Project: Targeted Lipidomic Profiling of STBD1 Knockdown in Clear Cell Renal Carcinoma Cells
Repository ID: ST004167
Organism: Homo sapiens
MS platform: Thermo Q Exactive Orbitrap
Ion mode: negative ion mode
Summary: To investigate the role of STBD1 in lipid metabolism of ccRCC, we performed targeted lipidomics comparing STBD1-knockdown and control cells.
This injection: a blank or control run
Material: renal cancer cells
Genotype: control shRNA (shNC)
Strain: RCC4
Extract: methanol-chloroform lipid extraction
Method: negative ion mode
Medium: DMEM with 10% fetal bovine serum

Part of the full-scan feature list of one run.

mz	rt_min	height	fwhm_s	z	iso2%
285.1709	18.60	1.4e4	15	-	-
661.5183	18.60	1.2e4	15	-	-
266.8041	18.63	4.2e4	101	-	-
416.8021	18.63	2.0e4	61	-	-
210.8483	18.63	1.5e4	57	-	-
351.1348	18.65	2.8e4	179	-	-
474.7606	18.65	2.2e4	161	-	-
464.7318	18.65	1.9e4	117	-	-
336.7887	18.65	1.6e4	77	-	-
344.8856	18.68	4.3e4	119	-	-
293.8233	18.68	2.6e4	131	-	-
289.8905	18.68	1.2e4	16	-	-
346.8823	18.71	4.7e4	120	-	-
598.7099	18.73	2.3e4	131	-	-
326.7598	18.73	1.7e4	53	-	-
348.8144	18.73	1.6e4	98	-	-
314.2422	18.73	1.5e4	37	-	-
452.7062	18.73	1.5e4	85	-	-
225.1494	18.76	1.7e4	171	-	-
1565.9615	18.76	1.6e4	58	-	-
315.1814	18.76	1.2e4	24	-	-
301.8634	18.82	2.6e4	101	-	-
470.7664	18.82	2.1e4	134	-	-
239.7603	18.82	1.6e4	79	-	-
200.8585	18.82	1.2e4	15	-	-
411.7377	18.82	1.2e4	15	-	-
521.1428	18.84	1.8e4	18	-	-
209.8495	18.84	1.6e4	61	-	-
239.1651	18.84	1.3e4	36	-	-
210.8420	18.87	1.8e4	106	-	-
251.0924	18.87	1.4e4	85	-	-
356.8461	18.90	4.9e4	214	-	-
241.7578	18.90	2.3e4	58	-	-
1465.9686	18.90	1.7e4	213	-	-
345.1922	18.90	1.7e4	69	-	-
253.1807	18.90	1.3e4	15	-	-
485.8210	18.90	1.2e4	37	-	-
502.6329	18.90	1.2e4	74	-	-
276.8328	18.92	4.8e4	169	-	-
297.8171	18.92	1.7e4	120	-	-
327.2544	18.92	1.3e4	8	-	-
520.6932	18.92	1.2e4	131	-	-
286.8617	18.95	7.4e4	214	-	-
384.7185	18.95	1.3e4	18	-	-
347.8493	18.95	1.2e4	77	-	-
495.1090	18.98	4.3e4	149	-	-
220.8709	18.98	2.6e4	147	-	-
373.8364	18.98	1.7e4	129	-	-
209.0815	18.98	1.2e4	24	-	-
350.1258	18.98	1.1e4	15	-	-
490.1120	19.01	5.7e4	139	-	-
354.9143	19.01	2.5e4	93	-	-
255.1239	19.01	1.3e4	34	-	-
311.1690	19.01	1.2e4	117	-	-
596.7124	19.01	1.2e4	20	-	-
225.0767	19.01	1.2e4	18	-	-
354.8492	19.03	4.4e4	213	-	-
532.7194	19.03	1.7e4	168	-	-
363.8076	19.03	1.4e4	79	-	-
489.7538	19.03	1.3e4	43	-	-
448.8395	19.03	1.2e4	89	-	-
334.7918	19.03	1.2e4	34	-	-
551.8123	19.03	1.1e4	8	-	-
341.2699	19.06	2.0e4	300	-	-
281.1760	19.06	1.4e4	34	-	-
297.1709	19.06	1.1e4	85	-	-
462.7350	19.09	2.0e4	111	-	-
538.0570	19.09	1.3e4	31	-	-
210.0768	19.09	1.1e4	28	-	-
303.8520	19.11	2.3e4	150	-	-
353.7788	19.11	1.4e4	73	-	-
734.6845	19.11	1.3e4	44	-	-
390.8703	19.11	1.1e4	58	-	-
584.8144	19.11	1.1e4	18	-	-
230.8997	19.14	3.4e4	219	-	-
315.8777	19.14	2.3e4	94	-	-
519.1462	19.14	1.8e4	95	-	-
497.1060	19.14	1.6e4	105	-	-
417.8331	19.14	1.2e4	39	-	-
305.8490	19.17	2.2e4	123	-	-
266.1515	19.17	2.1e4	84	-	-
487.8181	19.17	1.1e4	24	-	-
328.1688	19.19	2.0e4	214	-	-
600.7070	19.19	1.9e4	94	-	-
588.6809	19.19	1.7e4	139	-	-
485.3486	19.19	1.7e4	139	-	-
317.9515	19.19	1.2e4	55	-	-
258.7740	19.22	1.7e4	168	-	-
361.8727	19.22	1.4e4	26	-	-
571.8693	19.22	1.1e4	11	-	-
483.8242	19.25	1.1e4	31	-	-
608.1935	19.28	1.6e4	79	-	-
721.8055	19.28	1.5e4	33	-	-
303.1452	19.28	1.2e4	116	-	-
243.9530	19.30	5.0e4	216	-	-
212.9106	19.30	2.0e4	107	-	-
538.1503	19.30	1.9e4	96	-	-
308.9086	19.30	1.7e4	119	-	-
200.8585	19.30	1.3e4	26	-	-
237.1084	19.30	1.3e4	35	-	-
